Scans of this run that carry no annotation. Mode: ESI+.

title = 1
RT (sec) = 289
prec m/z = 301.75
peak_mz | Height
56.0464 | 12
56.0485 | 14
60.0429 | 8
74.0588 | 22
75.0614 | 4
75.0638 | 5
86.0553 | 14
87.0623 | 8
88.0357 | 9
88.0383 | 15
88.0410 | 8
101.0436 | 5
102.0523 | 9
104.0647 | 4
104.0690 | 3
114.0536 | 30
114.0611 | 4
115.0558 | 11
115.0619 | 4
132.0635 | 100
133.0656 | 40
133.0737 | 17
134.0683 | 11
146.0752 | 5
146.0803 | 6
160.0571 | 56
161.0587 | 17
161.0640 | 37
162.0562 | 3
162.0651 | 6
164.8688 | 4
164.8724 | 4
174.0718 | 5
174.0755 | 9
265.0190 | 3
281.0468 | 4

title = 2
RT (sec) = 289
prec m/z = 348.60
peak_mz | Height
112.0935 | 21
112.0965 | 32
113.0991 | 16
113.1050 | 66
164.8724 | 16
187.0485 | 13
187.0543 | 23
187.0658 | 15
187.0735 | 13
195.0232 | 13
197.0340 | 14
197.0399 | 15
199.0135 | 13
210.0452 | 13
213.0284 | 16
213.0468 | 13
215.0433 | 12
227.0566 | 18
227.0608 | 17
245.0708 | 46
245.0752 | 41
254.8677 | 22
257.0712 | 15
258.0265 | 18
259.0332 | 13
273.0622 | 73
273.0668 | 55
285.0597 | 17
285.0645 | 20
303.0287 | 17
327.0785 | 15
331.0641 | 63
331.0718 | 100
332.0739 | 15
347.0177 | 13
347.0229 | 16

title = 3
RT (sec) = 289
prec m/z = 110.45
peak_mz | Height
51.0217 | 4
53.0368 | 2
53.9373 | 3
54.9358 | 2
54.9451 | 5
55.0263 | 2
55.9340 | 75
56.0474 | 2
56.9412 | 100
57.9350 | 17
58.0643 | 69
58.9427 | 2
59.0721 | 18
59.9276 | 6
60.9842 | 4
60.9875 | 2
65.0368 | 2
67.9328 | 3
70.0633 | 4
70.9391 | 3
70.9415 | 3
71.9275 | 4
71.9299 | 3
71.9370 | 2
71.9394 | 2
72.9359 | 87
73.9369 | 2
77.0361 | 3
77.0398 | 4
80.0481 | 5
81.9357 | 13
93.0460 | 3
97.9684 | 8
98.9602 | 2
100.9293 | 3
100.9321 | 2

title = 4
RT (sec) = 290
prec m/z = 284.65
peak_mz | Height
56.0485 | 3
56.0527 | 1
60.0429 | 4
60.0450 | 3
74.0588 | 9
86.0592 | 12
88.0383 | 7
102.0537 | 4
104.0661 | 2
104.0690 | 2
104.0718 | 1
114.0536 | 16
132.0635 | 100
133.0672 | 4
160.0589 | 57
161.0604 | 3
161.0640 | 3

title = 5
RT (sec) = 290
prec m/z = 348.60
peak_mz | Height
112.0950 | 24
112.0995 | 20
113.1065 | 54
171.0216 | 18
187.0466 | 16
187.0504 | 16
187.0543 | 20
187.0581 | 14
195.0193 | 24
197.0340 | 14
197.0379 | 14
213.0304 | 14
213.0366 | 22
213.0448 | 18
215.0453 | 13
227.0545 | 16
227.0587 | 18
227.0629 | 16
241.0435 | 14
245.0686 | 58
245.0796 | 26
257.0689 | 14
273.0645 | 67
273.0715 | 60
285.0621 | 16
285.0692 | 16
303.0287 | 14
313.0544 | 14
327.0785 | 14
331.0539 | 14
331.0667 | 100
331.0769 | 60
331.0897 | 13
332.0739 | 16
347.0099 | 17
347.0151 | 17

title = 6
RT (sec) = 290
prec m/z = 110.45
peak_mz | Height
51.0217 | 3
51.0237 | 3
53.0378 | 2
53.9362 | 3
53.9382 | 4
54.9461 | 6
55.9339 | 70
56.9411 | 100
57.9338 | 15
58.0643 | 57
58.9405 | 2
59.0710 | 15
59.0731 | 16
59.9297 | 7
60.9842 | 3
60.9864 | 4
65.0356 | 2
67.9327 | 2
70.0644 | 2
70.9414 | 5
71.9262 | 3
71.9286 | 3
71.9310 | 3
72.9359 | 80
77.0360 | 3
77.0385 | 3
80.0468 | 4
81.9369 | 13
93.0419 | 2
93.0459 | 2
94.0385 | 2
97.9669 | 10
98.9615 | 3
100.9306 | 4
100.9363 | 2
100.9391 | 2

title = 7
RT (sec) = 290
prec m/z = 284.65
peak_mz | Height
56.0474 | 3
56.0495 | 3
60.0428 | 5
60.0450 | 3
74.0588 | 7
86.0604 | 10
88.0369 | 7
102.0536 | 4
104.0703 | 2
114.0535 | 16
132.0649 | 100
133.0655 | 3
133.0704 | 3
160.0588 | 54
161.0621 | 3
161.0656 | 2

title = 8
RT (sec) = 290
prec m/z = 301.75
peak_mz | Height
56.0474 | 13
56.0505 | 6
60.0439 | 9
74.0588 | 16
74.0612 | 17
74.0648 | 4
75.0613 | 4
86.0604 | 23
87.0583 | 4
87.0622 | 4
88.0383 | 16
88.0422 | 4
102.0508 | 13
102.0536 | 9
102.0565 | 7
104.0674 | 5
114.0535 | 30
115.0572 | 13
115.0603 | 4
132.0649 | 100
133.0574 | 6
133.0671 | 40
134.0666 | 5
134.0698 | 7
134.0731 | 5
146.0751 | 4
146.0802 | 5
160.0588 | 61
161.0621 | 28
161.0710 | 10
162.0614 | 7
162.0685 | 4
164.8740 | 4
174.0735 | 9
174.0790 | 7
294.1041 | 7

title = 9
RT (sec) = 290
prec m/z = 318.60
peak_mz | Height
55.0554 | 7
114.9820 | 10
144.9540 | 12
164.8722 | 22
169.0535 | 16
182.0365 | 21
186.9677 | 10
213.0405 | 100
214.0437 | 13
227.0542 | 7
228.0941 | 7
231.0466 | 10
231.0594 | 14
243.0528 | 15
255.0468 | 7
257.0327 | 7
257.0709 | 13
271.0497 | 62
272.0468 | 10
299.0410 | 16
315.0718 | 59
316.0818 | 13
317.0560 | 47

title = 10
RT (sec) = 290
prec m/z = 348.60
peak_mz | Height
112.0949 | 28
112.0979 | 35
112.1038 | 16
113.1019 | 33
113.1049 | 64
153.0070 | 21
164.8722 | 16
165.8724 | 19
168.0328 | 20
187.0483 | 16
187.0541 | 22
197.0338 | 26
199.0173 | 16
213.0261 | 15
213.0446 | 18
215.0431 | 16
215.0472 | 20
245.0661 | 72
245.0727 | 49
254.8675 | 29
258.0262 | 22
273.0620 | 79
273.0666 | 99
274.0697 | 16
285.0594 | 18
285.0689 | 19
302.0223 | 22
303.0259 | 22
303.0748 | 16
313.0590 | 20
327.0757 | 17
331.0689 | 100
332.0659 | 16
332.0735 | 29
342.0091 | 19
347.0148 | 20

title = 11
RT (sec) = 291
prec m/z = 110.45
peak_mz | Height
51.0217 | 3
53.0368 | 3
53.9382 | 3
54.9451 | 3
55.0284 | 2
55.9339 | 72
56.0495 | 2
56.9411 | 91
57.9338 | 17
58.0643 | 54
58.9426 | 2
59.0721 | 15
59.0753 | 6
59.9286 | 7
60.9842 | 3
60.9864 | 3
65.0368 | 2
69.0329 | 2
70.0644 | 2
70.0667 | 3
70.9402 | 4
71.9274 | 5
71.9310 | 4
72.9359 | 100
77.0373 | 4
77.0410 | 2
80.0456 | 3
80.0493 | 4
81.9369 | 14
91.0525 | 2
93.0432 | 3
97.9669 | 9
98.9615 | 2
100.9306 | 4
100.9349 | 3
100.9391 | 2

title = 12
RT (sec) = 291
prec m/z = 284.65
peak_mz | Height
56.0484 | 5
60.0428 | 4
74.0588 | 7
86.0591 | 12
88.0383 | 6
102.0536 | 5
104.0674 | 2
104.0703 | 2
114.0535 | 18
132.0649 | 100
133.0671 | 3
160.0588 | 65
161.0621 | 3
200.8654 | 1

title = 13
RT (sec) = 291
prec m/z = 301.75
peak_mz | Height
56.0463 | 7
56.0484 | 16
60.0428 | 9
60.0450 | 8
74.0576 | 14
74.0600 | 16
75.0613 | 4
75.0637 | 4
86.0578 | 21
86.0630 | 9
87.0583 | 6
87.0609 | 4
87.0636 | 5
88.0369 | 13
88.0422 | 7
102.0479 | 5
102.0536 | 9
102.0565 | 10
104.0717 | 5
114.0535 | 24
115.0557 | 9
115.0603 | 5
132.0633 | 100
133.0655 | 46
133.0687 | 40
134.0650 | 7
146.0768 | 6
146.0819 | 8
160.0588 | 61
161.0567 | 20
161.0621 | 27
161.0728 | 5
162.0649 | 5
164.8704 | 4
174.0735 | 12
294.1017 | 5

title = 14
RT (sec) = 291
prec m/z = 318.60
peak_mz | Height
110.9711 | 7
116.9640 | 10
140.9974 | 10
144.9523 | 10
154.0107 | 7
164.8722 | 12
169.0499 | 21
182.0422 | 14
186.9658 | 7
206.9173 | 7
213.0446 | 100
214.0437 | 10
227.0564 | 10
231.0508 | 13
243.0571 | 16
271.0520 | 58
272.0514 | 12
289.0579 | 13
299.0482 | 15
315.0793 | 72
316.0769 | 10
317.0535 | 50

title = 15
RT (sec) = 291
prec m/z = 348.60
peak_mz | Height
73.0438 | 22
112.0979 | 43
113.1049 | 70
113.1109 | 27
141.0058 | 17
153.0070 | 17
164.8686 | 26
187.0503 | 38
187.0541 | 18
187.0656 | 21
195.0152 | 15
195.0191 | 19
197.0318 | 15
199.0114 | 15
213.0323 | 21
213.0487 | 18
215.0431 | 24
216.0406 | 16
227.0521 | 17
227.0585 | 31
245.0639 | 37
245.0705 | 53
245.0749 | 29
254.8652 | 15
258.0307 | 23
267.0039 | 18
273.0596 | 67
273.0643 | 79
273.0782 | 18
285.0547 | 16
285.0642 | 22
303.0235 | 21
313.0541 | 22
313.0590 | 18
331.0689 | 100
347.0200 | 28

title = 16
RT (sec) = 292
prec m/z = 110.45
peak_mz | Height
51.0227 | 4
51.9393 | 2
53.0378 | 3
53.9362 | 3
54.9461 | 4
55.0284 | 2
55.9339 | 81
56.9412 | 100
57.9338 | 20
57.9392 | 3
58.0643 | 66
58.9416 | 3
59.0721 | 15
59.9276 | 5
60.9842 | 3
67.9327 | 2
67.9350 | 2
69.0318 | 2
69.0341 | 2
70.0644 | 3
70.9402 | 4
71.9286 | 4
71.9381 | 2
72.9359 | 91
77.0373 | 4
80.0493 | 3
80.9424 | 2
81.9356 | 13
93.0432 | 3
93.0473 | 2
97.9683 | 10
98.9587 | 2
100.9306 | 3
100.9335 | 2
100.9363 | 2
100.9405 | 2

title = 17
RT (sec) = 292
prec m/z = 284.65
peak_mz | Height
56.0474 | 3
56.0495 | 4
60.0439 | 4
74.0588 | 7
86.0591 | 13
88.0369 | 6
102.0536 | 6
104.0689 | 2
114.0535 | 15
132.0650 | 100
133.0639 | 3
133.0687 | 3
133.0720 | 2
160.0588 | 57
161.0585 | 2
161.0621 | 2
247.0878 | 1
247.0945 | 1

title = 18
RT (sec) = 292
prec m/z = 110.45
peak_mz | Height
51.0217 | 3
53.0368 | 3
53.9393 | 3
54.9368 | 2
54.9451 | 5
55.0284 | 2
55.9339 | 77
56.0495 | 2
56.9412 | 100
57.9338 | 17
57.9402 | 3
58.0643 | 65
58.9405 | 2
59.0721 | 16
59.9286 | 6
60.9853 | 3
60.9875 | 2
67.9327 | 3
67.9350 | 2
70.0632 | 3
70.9402 | 5
71.9274 | 5
72.9359 | 69
77.0360 | 3
77.0397 | 3
80.0468 | 3
80.0506 | 3
81.9369 | 14
93.0405 | 2
93.0446 | 2
97.9669 | 9
98.9587 | 2
98.9615 | 2
100.9321 | 3
100.9349 | 2
100.9405 | 2

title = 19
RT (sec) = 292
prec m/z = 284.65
peak_mz | Height
56.0474 | 4
56.0495 | 4
60.0428 | 4
74.0588 | 9
86.0578 | 11
88.0369 | 8
102.0522 | 4
102.0593 | 1
104.0689 | 2
114.0520 | 14
115.0573 | 1
132.0633 | 100
133.0639 | 3
133.0671 | 4
160.0588 | 54
161.0603 | 2
161.0639 | 3
161.0692 | 1
247.0901 | 1

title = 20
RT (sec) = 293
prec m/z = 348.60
peak_mz | Height
73.0438 | 17
112.0979 | 25
112.1023 | 13
113.1034 | 31
113.1064 | 36
113.1094 | 33
187.0484 | 14
187.0580 | 13
195.0211 | 12
195.0250 | 14
197.0338 | 13
197.0378 | 12
199.0114 | 15
213.0405 | 14
227.0606 | 13
245.0662 | 30
245.0706 | 38
245.0750 | 36
254.8585 | 16
258.0285 | 11
273.0596 | 38
273.0643 | 60
285.0619 | 12
285.0666 | 12
303.0235 | 13
303.0308 | 11
313.0566 | 17
313.0615 | 13
327.0706 | 13
327.0757 | 15
331.0562 | 22
331.0638 | 62
331.0715 | 100
331.0843 | 23
332.0761 | 12
347.0148 | 21

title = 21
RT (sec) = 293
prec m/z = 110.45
peak_mz | Height
51.0217 | 3
53.9383 | 4
54.9451 | 3
54.9472 | 3
55.9340 | 65
56.9412 | 100
57.9339 | 14
58.0643 | 50
58.9394 | 2
58.9416 | 2
59.0721 | 14
59.9287 | 6
60.9853 | 2
67.9339 | 2
67.9362 | 2
70.0632 | 2
70.0656 | 2
70.9379 | 2
70.9403 | 2
71.9287 | 5
71.9322 | 2
72.9359 | 68
77.0373 | 3
79.9401 | 2
80.0481 | 4
80.9411 | 2
81.9357 | 13
82.0387 | 2
91.0512 | 2
93.0419 | 2
97.9669 | 10
98.9602 | 2
100.9293 | 3
100.9321 | 3
100.9378 | 2
100.9420 | 2

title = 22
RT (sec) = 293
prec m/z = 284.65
peak_mz | Height
56.0485 | 5
60.0428 | 5
74.0588 | 7
86.0592 | 14
88.0383 | 7
88.0409 | 4
102.0523 | 5
104.0675 | 2
114.0536 | 18
132.0634 | 100
133.0672 | 4
133.0704 | 3
133.0737 | 1
160.0589 | 61
161.0586 | 2
161.0622 | 3
247.0946 | 1

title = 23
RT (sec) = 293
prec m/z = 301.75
peak_mz | Height
56.0485 | 12
60.0439 | 8
74.0588 | 18
75.0613 | 4
86.0592 | 30
87.0610 | 9
88.0383 | 13
88.0423 | 5
102.0508 | 8
102.0537 | 11
102.0565 | 6
104.0689 | 4
104.0718 | 5
114.0536 | 23
115.0528 | 6
115.0588 | 7
128.0688 | 3
132.0634 | 100
133.0672 | 37
134.0634 | 4
134.0667 | 4
134.0699 | 7
137.9633 | 3
146.0752 | 6
146.0786 | 5
146.0820 | 6
160.0589 | 64
161.0604 | 32
161.0639 | 31
161.0711 | 9
162.0650 | 8
174.0699 | 12
174.0754 | 13
174.0791 | 6
265.0211 | 3
281.0467 | 5

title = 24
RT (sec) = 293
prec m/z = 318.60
peak_mz | Height
98.9783 | 7
98.9867 | 9
110.9741 | 9
144.9574 | 12
164.8687 | 18
169.0573 | 18
182.0366 | 12
213.0427 | 100
214.0479 | 12
227.0586 | 12
231.0510 | 14
243.0529 | 14
254.8654 | 9
255.0492 | 9
271.0475 | 42
272.0516 | 9
273.0389 | 9
289.0533 | 9
299.0411 | 14
299.0508 | 12
315.0795 | 73
316.0795 | 12
317.0512 | 50

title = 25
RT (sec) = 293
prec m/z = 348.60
peak_mz | Height
73.0462 | 15
112.0979 | 44
113.1050 | 54
113.1110 | 22
141.0075 | 14
153.0106 | 15
171.0179 | 17
172.8587 | 18
185.0340 | 16
187.0446 | 15
187.0504 | 28
187.0600 | 16
199.0095 | 20
199.0174 | 27
210.0411 | 15
227.0544 | 18
241.0238 | 22
245.0685 | 53
245.0729 | 40
254.8609 | 15
255.0515 | 20
258.0263 | 25
273.0621 | 65
273.0667 | 51
273.0714 | 43
285.0644 | 16
303.0310 | 16
303.0677 | 16
327.0758 | 24
331.0563 | 30
331.0640 | 51
331.0717 | 100
331.0870 | 20
332.0712 | 15
347.0150 | 17
347.0202 | 26

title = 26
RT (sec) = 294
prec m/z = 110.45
peak_mz | Height
51.0227 | 4
53.0368 | 3
53.9383 | 4
54.9451 | 4
55.9329 | 80
56.0485 | 3
56.9412 | 100
57.9339 | 17
58.0643 | 78
58.9394 | 2
58.9427 | 3
59.0710 | 18
59.9298 | 8
60.9853 | 5
67.9328 | 2
67.9351 | 2
70.0621 | 2
70.0644 | 3
70.9403 | 4
70.9450 | 2
71.9263 | 4
71.9287 | 5
71.9322 | 3
71.9382 | 2
72.9359 | 97
73.9380 | 2
77.0361 | 5
80.0481 | 5
81.9357 | 14
82.0399 | 2
93.0433 | 3
97.9669 | 10
98.9602 | 2
100.9293 | 3
100.9335 | 3
100.9406 | 2

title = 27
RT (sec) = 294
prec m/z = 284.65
peak_mz | Height
56.0485 | 4
60.0439 | 5
74.0588 | 8
86.0592 | 11
88.0383 | 7
102.0494 | 2
102.0523 | 4
104.0661 | 2
104.0689 | 1
114.0536 | 16
132.0650 | 100
133.0656 | 4
133.0688 | 3
160.0589 | 58
161.0604 | 3
161.0675 | 1
247.0880 | 1

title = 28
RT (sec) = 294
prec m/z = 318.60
peak_mz | Height
144.9541 | 10
156.8901 | 10
164.8669 | 12
164.8705 | 16
165.8707 | 10
169.0481 | 12
169.0518 | 21
182.0404 | 12
185.0474 | 10
213.0406 | 100
214.0438 | 10
214.0479 | 12
227.0607 | 10
231.0488 | 12
231.0531 | 18
231.0574 | 14
243.0507 | 15
243.0551 | 15
251.0428 | 10
254.8654 | 14
257.0688 | 12
257.0711 | 12
271.0360 | 20
271.0498 | 55
271.0545 | 49
272.0446 | 12
299.0435 | 25
315.0620 | 13
315.0670 | 29
315.0819 | 70
316.0771 | 12
316.0820 | 14
317.0462 | 25
317.0512 | 54
317.0612 | 30
317.0712 | 12

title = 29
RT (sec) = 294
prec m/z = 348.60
peak_mz | Height
112.0935 | 18
112.0994 | 15
113.1035 | 51
113.1080 | 40
141.0075 | 15
164.8687 | 15
187.0465 | 15
187.0504 | 16
187.0542 | 15
195.0211 | 16
197.0339 | 19
199.0115 | 14
213.0283 | 14
213.0427 | 19
215.0411 | 14
215.0473 | 13
227.0565 | 15
227.0607 | 18
227.0650 | 15
245.0597 | 19
245.0641 | 32
245.0685 | 29
245.0729 | 40
245.0795 | 15
255.0537 | 14
257.0733 | 15
266.9972 | 18
273.0621 | 60
285.0644 | 16
303.0237 | 20
303.0286 | 19
313.0543 | 14
327.0708 | 14
331.0665 | 100
331.0844 | 23
347.0097 | 15

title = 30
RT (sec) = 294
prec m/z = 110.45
peak_mz | Height
51.0217 | 4
51.9384 | 2
53.0378 | 3
53.9383 | 4
54.9451 | 5
55.9340 | 74
56.9412 | 100
57.9350 | 14
57.9371 | 6
57.9403 | 2
58.0643 | 56
58.9406 | 3
59.0710 | 15
59.9298 | 6
60.9854 | 3
67.9339 | 2
70.0645 | 2
70.9403 | 3
71.9263 | 4
71.9311 | 2
72.9371 | 77
77.0373 | 4
80.0457 | 3
80.0482 | 5
81.9370 | 12
84.9571 | 2
93.0420 | 2
93.0447 | 2
94.0372 | 2
97.9670 | 8
97.9698 | 8
97.9725 | 3
98.9602 | 2
100.9279 | 2
100.9322 | 4
100.9420 | 2

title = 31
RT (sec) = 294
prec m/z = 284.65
peak_mz | Height
56.0485 | 4
60.0440 | 4
74.0576 | 8
86.0592 | 13
88.0384 | 7
102.0509 | 4
102.0537 | 4
104.0676 | 2
114.0536 | 16
132.0651 | 100
133.0624 | 2
133.0673 | 3
160.0589 | 60
161.0569 | 2
161.0623 | 3

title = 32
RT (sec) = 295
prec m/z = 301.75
peak_mz | Height
56.0475 | 10
60.0429 | 9
74.0540 | 4
74.0576 | 17
74.0601 | 9
86.0579 | 22
86.0644 | 4
87.0584 | 4
88.0370 | 12
88.0410 | 6
89.0436 | 5
102.0523 | 12
102.0580 | 5
103.0560 | 5
104.0690 | 5
114.0506 | 25
114.0536 | 18
115.0559 | 11
115.0589 | 8
115.0619 | 6
128.0688 | 4
132.0635 | 100
133.0656 | 35
133.0689 | 35
134.0684 | 10
146.0752 | 7
146.0803 | 11
146.0837 | 8
160.0572 | 63
161.0623 | 22
161.0658 | 23
162.0615 | 5
162.0651 | 5
164.8688 | 4
174.0737 | 13
174.0792 | 9

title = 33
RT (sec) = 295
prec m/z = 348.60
peak_mz | Height
73.0451 | 16
112.0965 | 28
112.0995 | 28
113.1021 | 44
113.1051 | 59
113.1095 | 36
164.8670 | 21
164.8706 | 17
164.8742 | 16
185.0475 | 24
187.0486 | 24
187.0524 | 17
197.0360 | 19
199.0096 | 16
199.0155 | 18
213.0387 | 24
215.0474 | 21
227.0609 | 16
245.0598 | 20
245.0686 | 55
245.0730 | 60
254.8678 | 17
257.0667 | 17
273.0576 | 36
273.0623 | 76
273.0669 | 72
273.0715 | 62
285.0076 | 16
303.0190 | 21
303.0238 | 22
327.0710 | 19
327.0811 | 18
331.0591 | 36
331.0718 | 100
331.0795 | 55
332.0739 | 19

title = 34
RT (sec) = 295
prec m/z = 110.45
peak_mz | Height
51.0217 | 3
53.0378 | 3
53.9362 | 4
53.9383 | 4
54.9451 | 6
55.9340 | 82
56.9412 | 100
57.9339 | 21
58.0643 | 63
58.9406 | 2
58.9427 | 2
59.0721 | 19
59.9287 | 6
60.9843 | 3
60.9865 | 4
65.0357 | 3
65.0391 | 4
67.9339 | 3
70.0633 | 3
70.9415 | 3
71.9287 | 5
71.9358 | 2
72.9359 | 81
77.0361 | 3
77.0398 | 4
80.0469 | 4
80.0494 | 4
80.0519 | 2
81.9357 | 17
93.0433 | 3
93.0460 | 2
97.9670 | 11
98.9574 | 2
100.9279 | 2
100.9308 | 4
100.9350 | 3

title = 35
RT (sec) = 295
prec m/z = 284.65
peak_mz | Height
56.0485 | 5
56.0506 | 2
60.0440 | 4
74.0589 | 9
86.0592 | 14
88.0384 | 8
102.0523 | 5
104.0661 | 2
104.0690 | 2
114.0536 | 16
132.0651 | 100
133.0624 | 2
133.0656 | 4
133.0705 | 3
160.0572 | 53
161.0623 | 2

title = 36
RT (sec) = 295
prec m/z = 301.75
peak_mz | Height
56.0464 | 7
56.0485 | 12
56.0506 | 8
60.0429 | 9
74.0564 | 8
74.0589 | 14
74.0613 | 8
86.0579 | 21
86.0605 | 23
87.0597 | 6
87.0637 | 7
88.0370 | 9
102.0537 | 11
103.0546 | 3
104.0704 | 3
114.0536 | 26
114.0581 | 9
115.0514 | 5
115.0574 | 7
132.0635 | 100
133.0689 | 33
133.0737 | 9
134.0635 | 3
134.0684 | 6
134.0716 | 6
146.0735 | 4
146.0803 | 7
160.0589 | 59
161.0551 | 11
161.0623 | 34
162.0633 | 7
162.0669 | 3
164.8706 | 6
174.0737 | 18
281.0468 | 4
281.0515 | 4

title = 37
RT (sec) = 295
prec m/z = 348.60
peak_mz | Height
112.0965 | 49
112.0995 | 41
113.1006 | 26
113.1036 | 65
113.1080 | 50
164.8742 | 21
171.0180 | 20
185.0341 | 20
187.0486 | 27
187.0639 | 23
197.0340 | 32
199.0135 | 44
213.0428 | 28
227.0524 | 20
227.0566 | 21
245.0620 | 23
245.0664 | 41
245.0708 | 56
245.0752 | 33
254.8655 | 23
258.0197 | 24
258.0287 | 24
266.9973 | 24
273.0646 | 90
273.0692 | 44
285.0598 | 22
285.0645 | 27
303.0287 | 23
313.0569 | 23
313.0644 | 21
327.0786 | 27
331.0565 | 26
331.0667 | 100
332.0663 | 19
347.0125 | 20
347.0178 | 22

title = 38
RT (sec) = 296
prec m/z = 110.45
peak_mz | Height
51.0217 | 2
53.0378 | 2
53.9352 | 2
53.9372 | 4
54.9441 | 4
55.0534 | 2
55.9340 | 64
56.9412 | 71
57.9339 | 16
57.9360 | 10
58.0643 | 56
58.9405 | 2
58.9427 | 2
59.0721 | 18
59.9287 | 5
60.9853 | 3
67.9339 | 2
70.0621 | 2
70.0656 | 2
70.9403 | 4
71.9275 | 3
71.9382 | 2
72.9359 | 100
73.9356 | 2
73.9380 | 2
74.9349 | 2
77.0361 | 3
80.0469 | 3
80.0494 | 5
81.9357 | 10
93.0433 | 2
97.9641 | 4
97.9669 | 8
100.9307 | 2
100.9363 | 2
100.9406 | 2

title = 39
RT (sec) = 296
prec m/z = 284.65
peak_mz | Height
56.0485 | 3
60.0417 | 4
74.0600 | 7
86.0592 | 12
88.0383 | 8
102.0522 | 5
104.0689 | 2
114.0536 | 16
132.0650 | 100
133.0656 | 3
160.0588 | 61
161.0586 | 2
161.0639 | 3
161.0675 | 2
200.8616 | 1
247.0879 | 1
247.0923 | 1

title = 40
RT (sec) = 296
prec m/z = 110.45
peak_mz | Height
51.0227 | 4
53.0378 | 2
53.9383 | 3
54.9451 | 4
55.9340 | 75
56.0474 | 2
56.9412 | 100
57.9328 | 16
58.0643 | 62
58.9394 | 2
58.9416 | 2
59.0721 | 16
59.9287 | 6
59.9319 | 5
60.9853 | 4
60.9875 | 3
67.9327 | 2
67.9351 | 2
70.0632 | 2
70.9391 | 4
70.9414 | 4
71.9287 | 5
71.9310 | 2
72.9359 | 95
77.0361 | 4
77.0385 | 4
80.0469 | 3
80.0494 | 3
81.9369 | 14
84.9363 | 2
91.0499 | 2
93.0433 | 2
97.9655 | 10
98.9602 | 2
100.9307 | 4
100.9377 | 2

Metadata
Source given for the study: Water
Material: river water passive sampler extract
Method: in-house method, reversed-phase LC-HRMS
